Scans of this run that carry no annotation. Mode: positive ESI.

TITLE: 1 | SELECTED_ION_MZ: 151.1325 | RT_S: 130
MZ, Rel. Int.
97.0139, 8.4
110.0128, 12.2
110.9734, 8.4
111.0108, 13.8
120.0810, 15.9
124.0171, 10.7
128.9815, 6.4
132.0023, 20.4
134.0961, 36.8
135.1035, 100.0
135.1355, 6.7
136.1047, 27.8
136.1321, 4.9
137.1138, 13.5
149.0545, 9.2
151.1290, 58.7
END

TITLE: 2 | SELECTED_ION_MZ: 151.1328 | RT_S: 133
MZ, Rel. Int.
88.0102, 10.4
105.0580, 9.2
106.0600, 11.1
110.9731, 10.0
118.0620, 7.3
120.0800, 13.6
121.0891, 9.8
122.0546, 9.6
125.0587, 9.0
129.0222, 7.9
132.0045, 28.0
132.0760, 6.1
134.0970, 51.2
135.1031, 100.0
136.1067, 27.8
148.1156, 8.1
151.1314, 25.3
END

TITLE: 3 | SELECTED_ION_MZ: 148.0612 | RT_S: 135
MZ, Rel. Int.
104.0182, 12.1
106.0018, 15.7
116.9725, 12.2
118.0620, 7.1
119.0588, 12.1
120.0821, 6.7
124.0162, 15.9
128.9860, 8.8
130.9850, 4.7
132.0082, 17.8
134.0974, 42.1
135.1037, 100.0
END

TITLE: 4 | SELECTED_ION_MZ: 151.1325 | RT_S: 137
MZ, Rel. Int.
102.0125, 5.1
105.0195, 4.4
107.0782, 6.1
116.9325, 4.3
118.0657, 4.8
118.9677, 4.4
119.0719, 4.4
120.0819, 15.8
121.0103, 5.6
121.0300, 4.7
121.0826, 10.5
122.0151, 5.1
122.0964, 5.3
128.0160, 4.4
131.9777, 5.7
132.0014, 17.4
134.0968, 37.7
134.9966, 5.4
135.1043, 100.0
136.1066, 16.0
149.1225, 5.6
151.1322, 15.2
END

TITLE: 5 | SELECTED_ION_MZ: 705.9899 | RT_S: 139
MZ, Rel. Int.
123.9971, 11.2
267.0739, 10.8
346.1191, 10.6
398.1376, 10.4
406.1272, 11.4
426.1854, 13.1
436.0030, 13.7
492.1175, 10.4
498.0023, 16.2
520.0062, 11.0
534.6207, 11.4
555.5985, 10.8
562.1287, 10.4
582.0165, 11.4
582.9902, 11.4
599.2085, 12.7
602.0115, 11.0
615.1260, 11.2
644.0084, 100.0
645.0150, 33.2
656.6635, 10.6
666.0498, 10.6
END

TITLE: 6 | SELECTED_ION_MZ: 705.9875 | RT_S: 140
MZ, Rel. Int.
331.9534, 8.7
341.2528, 8.5
364.0130, 10.4
373.0905, 8.1
389.1117, 12.4
425.7665, 9.9
438.9752, 9.0
456.9559, 9.7
477.9870, 9.6
488.5964, 10.1
519.4528, 14.5
562.5063, 10.6
565.1290, 9.4
590.6072, 10.3
598.2346, 9.0
602.0120, 10.4
622.0236, 11.0
644.0053, 100.0
645.0150, 15.7
677.9983, 8.3
695.9782, 8.7
705.9957, 24.2
END

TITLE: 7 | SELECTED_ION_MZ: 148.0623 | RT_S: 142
MZ, Rel. Int.
88.0102, 6.9
98.9860, 8.9
106.0049, 12.2
110.9747, 9.4
111.0947, 4.2
112.9800, 7.0
115.0519, 10.1
118.0642, 10.8
120.0795, 8.6
124.0164, 9.2
128.0475, 7.8
128.9861, 5.0
130.9668, 6.4
132.0020, 16.4
134.0953, 17.5
135.0453, 9.5
135.1048, 100.0
136.9786, 7.3
137.0439, 6.6
146.0809, 7.6
END

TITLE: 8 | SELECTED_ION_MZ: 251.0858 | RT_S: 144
MZ, Rel. Int.
140.0398, 8.7
147.1122, 6.8
150.0596, 9.1
151.8887, 7.2
153.1027, 7.0
154.0720, 7.5
167.9142, 8.7
179.0026, 8.6
180.9864, 8.3
181.0962, 7.3
185.0491, 7.6
187.9818, 12.1
190.9457, 7.9
194.9290, 8.9
208.1152, 7.8
208.9400, 8.9
210.9469, 6.8
223.0297, 7.2
226.9761, 9.1
227.0631, 7.6
233.9793, 7.0
251.0826, 100.0
END

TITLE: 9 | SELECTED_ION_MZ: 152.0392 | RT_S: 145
MZ, Rel. Int.
106.0026, 10.7
106.0640, 7.9
110.0045, 9.4
111.8570, 3.9
119.0762, 12.3
120.0816, 23.4
121.0869, 9.9
122.0172, 9.9
122.1008, 7.6
125.0298, 11.1
132.0039, 16.1
132.0806, 9.5
134.0952, 28.3
135.0059, 8.6
135.1029, 51.7
136.0957, 8.6
143.0301, 8.6
150.0129, 9.7
150.0889, 9.0
150.1269, 100.0
END

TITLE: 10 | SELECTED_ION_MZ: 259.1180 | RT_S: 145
MZ, Rel. Int.
101.0039, 14.9
107.0481, 26.4
120.0795, 17.2
146.9963, 17.0
148.0793, 16.2
163.9102, 19.8
171.0336, 16.7
181.1605, 15.7
207.0199, 19.1
209.0407, 15.1
210.9470, 19.6
217.0381, 17.7
226.1703, 18.0
230.0746, 15.1
234.0633, 16.2
235.0521, 15.7
235.1223, 14.6
239.0323, 17.2
243.0335, 17.5
250.2626, 18.8
257.0832, 22.2
259.1147, 100.0
END

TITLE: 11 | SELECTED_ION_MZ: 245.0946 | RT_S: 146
MZ, Rel. Int.
124.9942, 9.1
129.0645, 26.0
143.0301, 12.4
144.0984, 8.5
152.1067, 9.4
173.0906, 12.4
175.0863, 14.2
181.0963, 8.9
185.1245, 9.7
197.0325, 8.5
197.1273, 100.0
198.1282, 43.3
201.1300, 8.5
207.1120, 14.7
213.0536, 10.6
222.2250, 8.9
224.0763, 9.1
224.1129, 9.4
225.1218, 44.6
226.1262, 14.8
231.1145, 9.9
243.1293, 17.6
END

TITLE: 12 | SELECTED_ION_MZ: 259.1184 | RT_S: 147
MZ, Rel. Int.
107.0471, 4.5
110.9731, 4.5
112.9906, 4.5
127.0473, 5.6
136.0753, 5.4
152.9550, 5.6
165.0225, 4.9
175.0836, 4.5
182.0778, 5.1
186.0577, 5.1
187.0144, 6.2
188.0669, 5.5
192.0611, 7.2
201.1858, 5.9
219.1061, 5.9
223.0743, 4.9
234.0585, 4.7
234.1042, 6.4
247.0710, 6.4
253.0629, 5.0
257.2444, 15.5
259.1152, 100.0
END

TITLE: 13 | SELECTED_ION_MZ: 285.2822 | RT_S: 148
MZ, Rel. Int.
104.0081, 24.1
109.1005, 19.4
139.0548, 17.0
142.9659, 22.1
164.9924, 20.1
172.0580, 16.7
176.1571, 22.4
179.0746, 20.1
183.0755, 18.0
185.0004, 21.8
191.9150, 22.4
195.1181, 17.0
209.1932, 20.8
211.9338, 17.7
229.2305, 22.4
232.0321, 20.1
233.0427, 21.1
234.0707, 16.7
247.2399, 18.0
269.0785, 18.7
276.0630, 23.1
285.2781, 100.0
END

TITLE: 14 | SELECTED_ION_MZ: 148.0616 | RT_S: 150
MZ, Rel. Int.
83.9671, 12.0
100.9899, 12.0
104.0061, 12.2
115.0263, 10.2
118.0058, 10.0
120.0801, 29.7
121.0322, 11.0
122.0920, 11.6
124.0193, 12.0
124.0836, 5.5
126.0198, 13.4
130.0415, 11.8
132.0022, 34.6
133.0407, 5.7
134.0971, 37.3
134.8511, 10.4
135.1059, 100.0
135.9093, 6.7
END

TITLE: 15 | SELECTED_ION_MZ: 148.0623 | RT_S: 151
MZ, Rel. Int.
90.9033, 7.2
105.0336, 10.1
106.0006, 11.5
107.0729, 9.9
120.0782, 16.3
124.0169, 10.2
128.9522, 9.9
132.0029, 8.0
133.1027, 11.8
134.0948, 20.5
135.0569, 7.2
135.1048, 100.0
146.0617, 11.8
END

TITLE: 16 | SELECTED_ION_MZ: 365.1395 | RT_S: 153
MZ, Rel. Int.
132.9903, 14.3
135.0037, 11.6
140.0682, 15.8
141.0072, 12.3
163.0656, 11.8
182.9275, 11.8
204.0727, 17.7
206.0698, 11.9
263.0655, 20.4
275.9508, 13.7
281.0785, 47.6
289.0617, 13.7
299.0903, 100.0
317.1006, 64.6
318.1029, 14.5
322.1125, 11.8
335.2505, 12.1
340.1116, 13.9
344.0629, 16.2
349.2031, 12.9
363.2201, 11.9
365.1345, 28.9
END

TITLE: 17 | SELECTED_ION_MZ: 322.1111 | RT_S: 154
MZ, Rel. Int.
121.9896, 13.3
140.0399, 11.8
155.1163, 11.8
156.9784, 12.8
158.0096, 12.3
164.9950, 13.0
185.1277, 15.6
188.0583, 14.2
197.1416, 12.6
206.0709, 14.2
222.0442, 12.3
246.9647, 15.2
255.1155, 15.6
271.0960, 12.3
281.0787, 44.6
282.0806, 13.5
284.9087, 14.5
289.1174, 14.0
299.0885, 100.0
300.0118, 15.2
317.0997, 29.6
318.1068, 20.4
END

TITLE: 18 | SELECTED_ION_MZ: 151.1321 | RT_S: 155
MZ, Rel. Int.
91.0514, 7.8
94.0630, 8.0
106.0006, 5.6
107.0749, 9.1
109.0527, 5.5
110.8830, 4.3
110.9745, 7.6
117.0672, 7.5
118.0621, 6.4
120.0800, 13.6
121.0826, 5.0
122.0327, 3.6
123.0660, 7.9
132.0048, 10.8
133.0040, 6.2
134.0960, 41.3
134.9462, 7.4
135.0407, 7.2
135.1038, 100.0
136.1041, 11.0
137.0276, 5.1
151.1307, 45.5
END

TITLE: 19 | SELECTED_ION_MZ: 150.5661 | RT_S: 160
MZ, Rel. Int.
88.0103, 5.0
97.9355, 5.6
105.0561, 4.9
106.0662, 4.9
110.0046, 4.3
110.9710, 3.1
114.0934, 5.4
116.9683, 3.7
118.0665, 6.6
119.0741, 4.3
120.0808, 9.2
132.0041, 14.7
134.0949, 25.1
135.0662, 4.3
135.1039, 100.0
136.1082, 14.4
138.0032, 5.0
140.9859, 3.4
143.9982, 3.9
148.1114, 5.1
149.0108, 2.8
149.0570, 4.9
END

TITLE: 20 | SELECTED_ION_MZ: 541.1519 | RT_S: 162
MZ, Rel. Int.
229.1010, 9.0
237.0534, 20.1
251.0788, 10.9
255.0652, 21.6
256.0701, 11.3
267.0452, 61.2
268.0462, 12.2
269.0437, 11.4
273.0823, 10.5
285.0580, 38.1
286.0565, 12.2
303.0674, 100.0
313.0513, 26.8
314.0529, 13.4
321.0769, 8.8
331.0619, 67.1
332.0713, 11.9
333.0528, 9.3
495.1418, 60.6
496.1491, 27.4
497.1369, 12.7
539.1279, 8.1
END

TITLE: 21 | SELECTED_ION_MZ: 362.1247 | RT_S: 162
MZ, Rel. Int.
135.0029, 8.7
152.0017, 8.2
181.0962, 100.0
182.0978, 9.6
204.0641, 7.9
205.0604, 7.7
219.0396, 13.5
229.0997, 10.8
231.1056, 8.7
237.0534, 36.9
248.0723, 16.5
250.0707, 7.8
255.0612, 23.0
257.0797, 77.3
258.0745, 8.7
267.0430, 17.2
273.0704, 13.1
278.0873, 9.6
285.0554, 15.4
303.0645, 31.7
309.0892, 11.3
362.1223, 20.6
END

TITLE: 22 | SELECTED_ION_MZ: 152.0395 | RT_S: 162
MZ, Rel. Int.
92.0244, 7.4
95.0811, 6.9
99.9467, 4.7
106.0662, 3.2
109.0985, 4.7
110.0088, 6.2
117.0523, 6.9
118.0708, 4.7
119.0698, 4.2
120.0818, 10.2
131.0011, 5.2
132.0036, 7.2
134.0977, 18.2
135.1042, 64.1
136.1073, 12.7
139.0620, 4.3
149.1251, 5.2
150.1275, 100.0
150.1963, 4.8
152.0361, 7.4
END

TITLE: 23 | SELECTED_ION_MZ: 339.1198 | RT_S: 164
MZ, Rel. Int.
100.9740, 8.7
101.9503, 7.0
125.0744, 7.4
137.0463, 7.2
168.0073, 6.8
171.0051, 7.0
184.9817, 7.8
197.0272, 7.5
210.0743, 11.8
211.1120, 8.7
218.0060, 11.4
220.0323, 7.2
243.0741, 7.0
253.0917, 8.6
258.9444, 9.1
266.0475, 7.5
271.1027, 7.2
272.0637, 7.2
292.1225, 7.7
299.1014, 13.4
311.9906, 8.7
339.1175, 100.0
END

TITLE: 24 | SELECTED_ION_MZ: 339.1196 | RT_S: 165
MZ, Rel. Int.
162.9182, 7.5
165.0820, 6.6
175.9249, 6.6
187.0418, 8.0
202.0705, 6.6
208.0293, 8.5
212.8795, 7.8
225.0496, 7.5
231.9566, 6.9
261.0173, 8.8
264.0528, 7.3
276.9502, 8.2
277.0992, 10.3
287.0931, 7.5
293.9826, 7.0
294.2318, 11.2
302.9491, 7.3
304.8885, 7.9
321.1066, 8.3
332.1132, 7.3
337.1040, 10.6
339.1173, 100.0
END

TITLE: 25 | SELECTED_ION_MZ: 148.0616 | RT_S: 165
MZ, Rel. Int.
93.0736, 6.2
106.0025, 7.9
110.0048, 7.6
110.9732, 5.5
120.0776, 7.4
121.0805, 7.4
124.0128, 8.5
130.0098, 4.0
130.9624, 7.4
132.0007, 8.4
134.0959, 54.0
134.1380, 7.6
135.1036, 100.0
END

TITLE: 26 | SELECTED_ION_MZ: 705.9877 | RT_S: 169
MZ, Rel. Int.
165.0615, 7.9
170.9296, 7.6
312.9333, 9.2
369.9070, 8.1
383.1444, 10.3
411.9678, 7.6
455.9844, 9.5
470.9129, 9.0
477.9822, 7.6
493.4255, 7.3
496.0062, 7.3
501.9899, 11.1
538.9998, 9.2
540.0115, 11.8
548.4171, 8.2
582.0117, 10.1
600.9738, 7.3
602.0203, 18.5
605.3874, 7.1
644.0116, 100.0
645.0063, 27.2
645.5329, 8.5
END

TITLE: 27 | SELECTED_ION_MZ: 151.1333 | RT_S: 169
MZ, Rel. Int.
90.9868, 4.1
102.0487, 4.5
107.0729, 6.3
108.0802, 10.4
108.9987, 4.3
109.0486, 4.6
110.0076, 6.1
120.0796, 5.1
122.0943, 4.4
128.0189, 4.9
132.0013, 16.1
134.0950, 31.6
134.9436, 6.1
135.1036, 100.0
135.1332, 6.4
136.1078, 14.7
137.0020, 5.4
138.0967, 4.3
139.0830, 6.4
148.1182, 5.1
149.1226, 6.5
151.1306, 22.8
END

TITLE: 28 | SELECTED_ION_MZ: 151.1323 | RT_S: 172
MZ, Rel. Int.
90.9830, 2.8
108.0810, 4.8
109.0298, 3.1
115.0541, 3.1
120.0825, 5.8
121.0848, 4.8
131.0625, 2.8
132.0006, 12.4
132.9604, 3.8
134.0970, 31.9
134.8372, 2.4
135.0060, 4.9
135.1039, 100.0
136.1057, 15.2
137.0276, 2.5
146.0328, 4.1
149.1153, 4.6
151.1306, 25.4
END

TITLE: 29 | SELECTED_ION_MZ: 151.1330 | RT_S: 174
MZ, Rel. Int.
91.0571, 5.5
94.0592, 6.5
94.0727, 5.7
105.0685, 6.6
116.9920, 7.0
118.0642, 6.2
120.0840, 7.2
132.0075, 7.1
132.9306, 6.5
132.9971, 4.8
133.0889, 4.5
134.0959, 37.6
135.0060, 6.5
135.1049, 100.0
135.1471, 3.2
136.1084, 15.7
139.9645, 6.6
147.9680, 7.1
148.1073, 7.6
151.1298, 24.3
END

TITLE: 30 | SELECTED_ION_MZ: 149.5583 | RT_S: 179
MZ, Rel. Int.
98.9623, 7.0
105.0622, 7.5
106.0682, 7.9
107.0708, 11.2
110.0087, 7.1
117.0695, 4.2
118.9699, 5.5
120.0843, 6.9
121.0848, 6.1
122.0943, 6.3
125.9796, 5.3
128.0228, 9.0
128.9568, 5.5
132.0098, 6.5
133.0063, 7.5
133.9905, 6.0
134.0959, 54.5
135.1040, 100.0
136.1069, 11.6
137.0602, 9.3
139.0361, 8.7
143.0112, 6.0
END

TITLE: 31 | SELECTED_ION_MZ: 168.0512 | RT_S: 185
MZ, Rel. Int.
100.9860, 25.7
103.0544, 17.0
104.0610, 39.2
106.9740, 34.5
109.0652, 29.8
115.9653, 23.4
120.0829, 62.0
127.0317, 47.4
127.9958, 31.0
137.0500, 37.4
137.9891, 38.0
139.1208, 27.5
140.9954, 24.0
141.1064, 27.5
142.0658, 22.8
143.0659, 42.7
145.0437, 43.3
147.0562, 38.0
149.9671, 24.0
151.1245, 35.1
168.0476, 100.0
END

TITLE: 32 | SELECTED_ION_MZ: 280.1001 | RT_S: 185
MZ, Rel. Int.
111.0255, 49.6
120.0810, 100.0
136.0393, 59.5
140.9576, 56.2
149.0226, 53.7
150.9799, 54.6
165.0282, 50.4
167.0773, 57.0
177.0551, 50.4
185.0601, 50.4
198.1160, 57.0
201.9743, 59.5
207.0672, 64.5
213.0506, 52.1
223.0966, 52.1
229.9211, 50.4
234.9821, 50.4
238.9555, 58.7
239.2448, 60.4
246.0930, 57.0
261.1279, 72.8
271.0305, 53.7
END

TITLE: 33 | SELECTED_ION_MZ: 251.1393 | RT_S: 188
MZ, Rel. Int.
98.0625, 9.2
127.0833, 7.9
149.0497, 8.6
159.0448, 8.3
160.0201, 9.5
165.0335, 10.9
167.1544, 8.7
177.0696, 9.3
182.9436, 8.2
186.0848, 9.5
187.0417, 8.7
205.0262, 8.9
209.1156, 12.0
210.9471, 9.0
211.1438, 100.0
212.1510, 11.7
227.1322, 8.0
233.1238, 21.7
234.0833, 8.2
239.1231, 9.2
248.1258, 25.8
248.1515, 11.7
END

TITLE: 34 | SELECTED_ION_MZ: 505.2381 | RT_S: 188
MZ, Rel. Int.
193.1291, 5.2
249.0896, 26.2
250.0948, 4.9
267.1011, 43.2
268.1122, 4.8
277.0877, 5.2
279.1193, 4.8
285.1111, 34.7
286.1151, 6.4
295.0959, 34.2
296.1003, 17.6
303.1218, 25.3
304.1244, 5.9
305.1352, 6.6
313.1070, 100.0
314.1088, 13.3
315.1026, 4.5
315.1605, 4.4
331.1164, 95.8
332.1161, 12.4
489.2548, 7.3
505.2321, 36.8
END

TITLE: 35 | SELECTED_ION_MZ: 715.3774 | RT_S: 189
MZ, Rel. Int.
249.0884, 8.6
267.1006, 5.8
285.1118, 6.2
295.0956, 71.0
296.1011, 11.1
297.0648, 2.7
303.1206, 14.3
313.1062, 100.0
314.1107, 16.2
331.1166, 69.5
332.1217, 16.6
333.1210, 2.5
415.1479, 3.0
459.2410, 3.2
477.2375, 7.0
503.2129, 3.9
505.2316, 85.3
506.2354, 23.9
507.2448, 3.3
523.2426, 55.6
524.2484, 12.9
525.2499, 6.4
END

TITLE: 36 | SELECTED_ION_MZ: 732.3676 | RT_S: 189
MZ, Rel. Int.
267.1014, 8.8
283.0526, 8.9
295.0438, 8.2
303.1208, 13.3
311.0679, 10.8
312.0840, 24.0
313.0899, 11.2
317.0340, 8.8
329.0725, 19.5
330.0970, 47.6
348.1053, 100.0
349.1112, 33.9
415.1501, 7.1
476.1974, 8.0
493.2107, 28.8
495.2140, 7.7
521.2024, 36.2
522.2230, 76.4
523.2296, 26.2
540.2313, 77.1
541.2369, 17.1
542.2424, 7.9
END

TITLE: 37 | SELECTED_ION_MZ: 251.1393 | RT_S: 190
MZ, Rel. Int.
106.0723, 14.6
108.0533, 14.1
139.1300, 15.4
159.0100, 100.0
160.0150, 36.0
177.0232, 92.9
182.0161, 13.1
195.0327, 29.5
196.0408, 13.5
197.0410, 15.6
197.0969, 14.1
202.0506, 19.7
203.8822, 13.7
205.0173, 27.4
211.1430, 83.3
213.1514, 14.1
223.0280, 46.0
230.1082, 13.5
241.0366, 32.8
241.1107, 13.9
248.1327, 14.3
249.1274, 26.1
END

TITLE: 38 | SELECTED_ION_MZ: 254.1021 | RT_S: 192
MZ, Rel. Int.
103.0544, 42.8
115.0712, 41.3
141.0095, 58.0
142.9826, 51.4
148.0358, 47.8
154.0845, 40.6
160.0131, 100.0
165.9012, 42.8
166.0227, 50.0
169.0535, 40.6
172.9755, 41.3
174.1475, 49.2
177.0178, 82.5
177.0537, 42.8
181.0848, 39.8
184.0408, 42.8
186.9301, 42.0
193.0834, 75.3
211.1464, 67.4
235.1346, 44.9
237.2205, 49.2
248.0794, 44.2
END

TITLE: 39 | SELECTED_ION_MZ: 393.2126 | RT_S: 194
MZ, Rel. Int.
118.9439, 39.2
139.0079, 30.9
144.0316, 31.5
149.0240, 43.7
166.0858, 33.2
173.0489, 33.7
186.9628, 33.2
199.1400, 35.9
208.8567, 35.9
221.0992, 35.9
230.0448, 33.2
250.1022, 49.7
285.0969, 47.5
306.8166, 37.0
338.0840, 33.2
344.2226, 33.2
344.8137, 32.6
349.0083, 31.5
360.0118, 34.3
370.2018, 32.1
373.9612, 33.7
393.2080, 100.0
END

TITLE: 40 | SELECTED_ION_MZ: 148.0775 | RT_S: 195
MZ, Rel. Int.
104.0082, 13.5
106.0048, 9.3
107.0441, 11.0
120.0796, 21.3
121.0213, 11.0
122.1009, 9.9
124.0194, 11.0
130.0007, 8.2
131.0854, 9.3
132.0027, 29.7
134.0960, 40.9
135.1042, 100.0
135.8676, 8.6
137.0113, 7.7
139.0079, 16.4
END

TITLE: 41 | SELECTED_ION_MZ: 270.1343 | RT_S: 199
MZ, Rel. Int.
114.0530, 31.1
142.0157, 34.5
154.0845, 35.6
155.0172, 33.3
155.0742, 41.8
156.9957, 32.2
164.0480, 36.2
174.9889, 68.4
204.8923, 32.2
211.1412, 100.0
212.0669, 30.5
225.1182, 32.2
225.8922, 36.2
230.1143, 40.1
238.2300, 36.2
245.9525, 32.8
247.0367, 31.6
248.1249, 32.2
249.0898, 41.8
256.0318, 43.5
257.1308, 93.2
267.9310, 32.2
END

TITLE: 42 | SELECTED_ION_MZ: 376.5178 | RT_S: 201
MZ, Rel. Int.
97.0767, 13.1
98.9881, 13.7
101.9543, 12.7
164.0886, 12.7
166.0543, 17.6
196.1343, 14.3
219.0445, 12.9
249.0995, 12.5
251.1357, 12.5
267.1023, 45.8
285.1059, 52.0
295.0939, 34.6
296.0921, 23.7
303.1224, 21.3
313.1078, 100.0
314.1135, 24.5
326.1381, 14.5
331.1169, 98.3
332.1241, 18.0
341.3157, 14.1
344.1867, 21.1
344.6901, 37.4
END

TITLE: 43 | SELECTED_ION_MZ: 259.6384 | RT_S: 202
MZ, Rel. Int.
98.0636, 7.5
111.0927, 5.5
134.0534, 6.3
136.0130, 6.2
138.1342, 7.7
152.1072, 6.3
182.0511, 5.8
183.0433, 6.0
193.0447, 6.3
196.0167, 6.3
211.1444, 11.6
230.1177, 10.5
235.1584, 10.3
239.1225, 8.5
240.0120, 7.2
242.9996, 5.6
248.1274, 100.0
248.1955, 5.9
248.2529, 6.0
257.1330, 24.9
258.0677, 5.8
258.1359, 10.2
END

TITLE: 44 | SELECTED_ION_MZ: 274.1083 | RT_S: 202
MZ, Rel. Int.
211.1443, 3.7
212.1459, 4.0
233.1259, 100.0
234.1286, 12.5
248.1285, 2.2
250.1242, 5.5
251.1364, 13.2
257.1414, 3.7
258.1331, 3.8
END

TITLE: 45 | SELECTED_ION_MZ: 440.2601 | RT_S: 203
MZ, Rel. Int.
183.1101, 2.8
211.1441, 3.8
231.1140, 2.7
233.1263, 100.0
234.1278, 3.7
251.1367, 13.8
344.1894, 12.1
344.6915, 4.1
END

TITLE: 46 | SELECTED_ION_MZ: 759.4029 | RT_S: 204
MZ, Rel. Int.
233.1266, 20.7
249.0896, 29.7
267.0999, 20.3
285.1119, 48.9
303.1209, 51.5
311.1255, 16.5
313.1058, 23.8
330.1503, 13.7
331.2089, 15.0
339.1255, 15.0
343.0753, 13.7
357.1295, 35.5
375.1412, 39.0
376.1536, 18.2
397.0625, 13.9
523.3403, 17.5
549.2536, 100.0
549.3248, 14.8
550.2611, 15.6
567.2712, 54.9
570.2789, 14.3
715.4649, 14.3
END

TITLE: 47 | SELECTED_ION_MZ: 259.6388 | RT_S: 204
MZ, Rel. Int.
98.0734, 14.3
120.0774, 13.9
139.0713, 16.1
142.0134, 15.0
164.0352, 13.9
165.1126, 15.2
165.1370, 20.3
167.1519, 13.7
183.1591, 15.9
184.1462, 14.1
189.0366, 13.9
211.1424, 34.4
215.1416, 15.2
237.0183, 15.4
239.1201, 18.5
247.1087, 15.2
248.1268, 100.0
249.0961, 20.9
249.1360, 33.0
250.1340, 16.3
257.1335, 59.2
258.1379, 27.1
END

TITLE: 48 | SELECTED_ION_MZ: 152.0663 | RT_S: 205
MZ, Rel. Int.
104.0102, 5.6
109.9858, 3.8
110.0066, 4.0
110.0421, 4.7
118.0816, 3.6
119.0502, 5.1
120.0795, 4.6
122.0951, 7.8
128.0161, 5.8
132.0006, 3.4
133.0063, 6.9
134.0964, 15.0
134.9390, 5.3
134.9644, 6.7
135.1031, 76.1
135.9302, 4.3
136.1086, 13.8
137.1232, 2.7
138.0799, 6.8
143.0564, 5.5
150.0133, 6.4
150.1264, 100.0
END

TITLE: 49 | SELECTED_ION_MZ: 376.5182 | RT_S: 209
MZ, Rel. Int.
150.0768, 27.9
169.9553, 25.4
181.1018, 29.6
186.1093, 24.2
203.1158, 25.0
207.9747, 27.1
209.0236, 25.4
209.1243, 22.5
213.0654, 23.3
216.0868, 100.0
217.0901, 45.4
242.0945, 22.9
243.1081, 25.8
295.0892, 50.0
300.0947, 24.6
313.1099, 25.0
321.0259, 26.7
331.1999, 23.3
333.0822, 23.8
345.1251, 22.9
346.1255, 23.3
349.9622, 22.5
END

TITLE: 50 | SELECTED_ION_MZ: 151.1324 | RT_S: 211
MZ, Rel. Int.
91.0514, 5.6
106.0621, 5.5
107.0693, 4.8
109.9795, 5.8
120.0790, 17.6
122.0152, 4.6
122.1031, 6.7
123.0682, 3.2
128.0183, 4.2
130.0643, 5.4
132.0034, 11.2
132.0784, 4.6
134.0957, 25.7
135.1043, 100.0
136.1043, 13.9
136.9298, 3.8
151.1311, 20.7
END

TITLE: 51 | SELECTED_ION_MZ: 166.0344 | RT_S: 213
MZ, Rel. Int.
92.0606, 12.1
103.0524, 11.1
117.0350, 12.1
117.0577, 12.3
118.0621, 12.1
122.0217, 15.1
124.9920, 9.7
125.9855, 21.8
131.0739, 16.9
132.0806, 21.8
138.0335, 10.7
142.0622, 13.3
143.0587, 12.5
143.9958, 9.7
148.0374, 12.1
149.0457, 17.3
151.0079, 19.8
157.0557, 10.3
158.9644, 9.9
164.0122, 10.7
164.1397, 9.7
166.0319, 100.0
END

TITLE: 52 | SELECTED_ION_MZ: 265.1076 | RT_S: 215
MZ, Rel. Int.
111.9691, 63.8
121.0739, 85.6
122.9887, 81.2
125.0610, 59.4
125.1367, 75.4
130.0620, 73.9
161.0691, 73.9
161.9644, 71.0
175.1231, 76.8
176.0251, 72.5
191.0256, 65.3
198.9087, 82.6
199.0940, 72.5
203.0249, 100.0
204.0726, 87.0
209.0264, 65.3
212.9375, 92.8
218.0647, 81.2
220.9868, 87.0
224.9659, 65.3
228.0750, 100.0
256.1178, 78.3
END

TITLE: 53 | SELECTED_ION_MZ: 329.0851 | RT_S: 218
MZ, Rel. Int.
110.1048, 12.7
136.0036, 25.0
156.1169, 12.9
159.0071, 19.8
162.0126, 14.1
175.1074, 14.9
197.1301, 12.5
238.0335, 14.5
244.0274, 14.1
245.1288, 13.5
251.1293, 13.3
267.1105, 25.4
274.0744, 14.9
283.0719, 58.7
284.0775, 17.3
299.0818, 23.2
301.0862, 100.0
302.0906, 19.4
319.0942, 56.4
320.0943, 20.8
327.2325, 16.3
329.0809, 87.1
END

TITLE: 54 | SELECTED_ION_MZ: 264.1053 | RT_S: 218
MZ, Rel. Int.
101.0220, 39.2
103.0537, 19.5
120.0803, 63.7
154.0623, 13.9
161.1019, 12.8
166.0862, 27.1
172.9834, 13.7
174.0661, 15.7
175.9957, 15.2
176.0726, 13.0
183.0648, 13.2
190.0476, 13.0
191.0175, 14.1
199.0621, 15.2
199.0912, 14.4
202.0891, 19.3
202.9994, 14.6
213.0537, 13.2
248.0930, 55.2
259.0724, 17.7
262.1110, 25.8
264.1018, 100.0
END

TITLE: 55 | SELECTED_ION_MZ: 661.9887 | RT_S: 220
MZ, Rel. Int.
247.0930, 10.9
247.9384, 10.7
293.0790, 14.3
337.9743, 13.9
360.9782, 13.0
373.8984, 14.5
386.1655, 11.3
419.0340, 19.2
421.4537, 12.8
487.2955, 13.9
487.9371, 11.7
496.2455, 13.2
516.0524, 12.0
544.9922, 12.0
555.3176, 11.5
587.0533, 11.3
588.0615, 13.2
641.0001, 19.9
648.7021, 11.1
651.5284, 13.2
659.9783, 100.0
661.9939, 12.6
END

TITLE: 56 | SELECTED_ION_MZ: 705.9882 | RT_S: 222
MZ, Rel. Int.
254.9726, 9.1
305.1562, 7.8
338.0585, 8.1
348.9800, 12.4
401.4886, 10.3
411.0676, 8.0
424.1422, 8.5
439.4594, 10.2
441.3053, 11.2
465.1136, 11.5
495.0848, 9.5
511.9556, 7.6
538.0146, 8.6
539.9981, 8.5
551.5348, 7.8
562.0018, 7.6
562.0443, 9.8
587.4006, 8.5
630.0083, 9.3
642.9164, 8.8
644.0086, 100.0
645.0085, 20.3
END

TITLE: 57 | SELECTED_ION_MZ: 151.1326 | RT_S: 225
MZ, Rel. Int.
94.0646, 6.4
97.9906, 4.3
105.0520, 6.9
105.0697, 4.9
106.0642, 4.2
107.0853, 3.9
109.9775, 7.3
114.9667, 4.0
120.0809, 17.6
122.0196, 6.8
122.0965, 3.9
124.0172, 5.4
128.9952, 6.1
130.0643, 4.9
131.9998, 9.9
134.0044, 5.3
134.0960, 31.8
135.1036, 100.0
135.8421, 4.5
136.1070, 13.1
146.9627, 7.8
151.1313, 26.4
END

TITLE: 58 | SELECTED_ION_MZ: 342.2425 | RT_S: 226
MZ, Rel. Int.
105.0378, 40.7
137.0464, 34.3
140.1428, 89.0
143.9720, 37.2
176.1124, 44.2
196.0563, 34.9
197.1675, 34.9
201.0196, 38.9
223.1065, 36.0
225.1578, 98.8
229.1510, 77.9
230.1597, 47.1
248.0169, 33.7
267.1115, 95.3
289.1099, 37.8
295.1304, 33.1
299.0468, 100.0
301.0900, 68.6
308.1080, 36.0
317.0681, 61.6
319.7259, 41.3
326.1166, 33.7
END

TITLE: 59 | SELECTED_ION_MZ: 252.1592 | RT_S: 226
MZ, Rel. Int.
130.0644, 15.5
142.0633, 10.5
149.0158, 8.4
163.0555, 10.6
167.9687, 8.4
170.0125, 7.8
180.0562, 9.4
182.0861, 7.8
190.0944, 11.3
192.9394, 7.6
193.0497, 10.5
196.0201, 11.0
204.1013, 9.1
220.1446, 7.9
235.0342, 8.6
235.0677, 10.8
239.2357, 9.1
245.0889, 9.9
245.1256, 8.6
250.1213, 10.3
250.1811, 10.1
252.1578, 100.0
END

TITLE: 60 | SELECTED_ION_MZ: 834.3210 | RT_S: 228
MZ, Rel. Int.
283.0724, 14.1
299.0500, 21.4
301.0855, 19.6
302.0858, 10.4
317.0590, 34.0
319.0599, 11.2
319.0944, 19.4
344.0513, 12.3
345.0542, 44.3
346.0683, 64.5
347.0584, 21.1
364.0804, 75.3
365.0832, 14.4
366.0853, 15.4
543.1654, 13.5
544.1702, 12.9
545.1663, 18.6
589.1725, 17.9
590.1887, 100.0
591.1931, 28.8
592.2044, 10.4
606.1782, 8.8
END

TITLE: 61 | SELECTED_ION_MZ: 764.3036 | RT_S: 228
MZ, Rel. Int.
153.0650, 23.3
176.0375, 17.7
194.0484, 11.9
222.0770, 10.2
232.0620, 15.1
233.0611, 11.6
244.1228, 18.7
245.1225, 18.4
250.0706, 15.0
272.0883, 11.7
273.0884, 16.1
304.0524, 14.5
319.0954, 16.0
334.0467, 21.7
336.0432, 24.1
395.1455, 24.0
395.6505, 24.8
396.1469, 19.1
448.1523, 17.8
449.1506, 10.3
520.1704, 100.0
521.1818, 30.5
END

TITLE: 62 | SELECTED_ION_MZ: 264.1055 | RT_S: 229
MZ, Rel. Int.
90.0439, 2.3
120.0447, 2.3
120.0805, 2.5
137.0526, 2.1
138.0548, 3.4
146.0554, 3.2
153.0636, 2.2
154.0684, 2.6
159.0096, 4.9
160.0523, 12.4
169.0063, 2.5
169.0568, 6.0
171.0467, 2.1
172.1116, 3.5
196.0182, 2.3
201.1366, 3.9
229.0529, 2.1
231.0736, 3.3
245.1297, 10.1
246.1286, 2.7
256.0564, 2.8
264.1017, 100.0
END

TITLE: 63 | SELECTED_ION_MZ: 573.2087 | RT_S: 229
MZ, Rel. Int.
245.0202, 4.6
264.1060, 5.0
267.1096, 6.9
283.0750, 80.2
284.0778, 15.4
301.0863, 73.5
302.0909, 9.5
304.1245, 4.3
319.0951, 79.0
320.0975, 10.0
327.2272, 9.5
329.0808, 100.0
330.0822, 19.3
331.1038, 4.7
347.0894, 69.0
347.2571, 4.5
348.0980, 18.5
374.1102, 5.8
452.5513, 5.9
453.5508, 4.4
527.1970, 12.6
528.1924, 8.7
END

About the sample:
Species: Streptococcus vestibularis
Acquired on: maXis
Material: biofilm extract
Project: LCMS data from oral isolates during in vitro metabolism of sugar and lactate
